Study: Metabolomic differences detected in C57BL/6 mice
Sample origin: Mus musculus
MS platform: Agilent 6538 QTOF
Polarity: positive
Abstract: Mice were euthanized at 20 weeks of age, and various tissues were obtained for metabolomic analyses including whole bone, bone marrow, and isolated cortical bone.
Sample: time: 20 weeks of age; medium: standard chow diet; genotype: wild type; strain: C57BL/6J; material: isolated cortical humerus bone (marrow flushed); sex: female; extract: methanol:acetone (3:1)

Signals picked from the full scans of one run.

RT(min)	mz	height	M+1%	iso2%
1.52	749.535	2.5e3	-	-
1.52	820.592	2.4e3	-	-
1.52	623.073	2.2e3	-	-
1.55	403.024	5.8e3	-	-
1.55	539.092	5.7e3	-	-
1.55	860.497	4.9e3	-	-
1.55	763.376	4.9e3	-	-
1.55	842.083	2.5e3	-	-
1.57	532.323	5.5e3	-	-
1.57	566.226	4.5e3	-	-
1.57	354.034	3.1e3	-	-
1.57	794.551	3.1e3	-	-
1.57	849.410	2.9e3	-	-
1.57	620.082	2.8e3	-	-
1.57	358.235	2.2e3	-	-
1.59	469.056	8.6e3	-	-
1.59	385.137	8.0e3	-	-
1.59	557.094	4.9e3	-	-
1.59	242.136	4.5e3	-	-
1.59	372.252	4.0e3	-	-
1.59	702.527	2.4e3	-	-
1.62	859.491	8.6e3	-	-
1.62	364.164	5.8e3	-	-
1.62	783.551	5.6e3	-	-
1.62	357.025	5.4e3	-	-
1.62	284.179	2.6e3	-	-
1.62	691.061	2.4e3	-	-
1.62	777.450	2.1e3	-	-
1.62	470.066	1.9e3	-	-
1.62	854.538	1.7e3	-	-
1.62	195.992	1.7e3	-	-
1.64	576.033	3.3e3	-	-
1.64	309.985	2.5e3	-	-
1.64	551.175	2.4e3	-	-
1.64	228.155	2.1e3	-	-
1.64	525.221	1.8e3	-	-
1.64	397.188	1.5e3	-	-
1.66	771.478	5.8e3	44	-
1.66	766.521	3.3e3	-	-
1.66	483.186	2.7e3	-	-
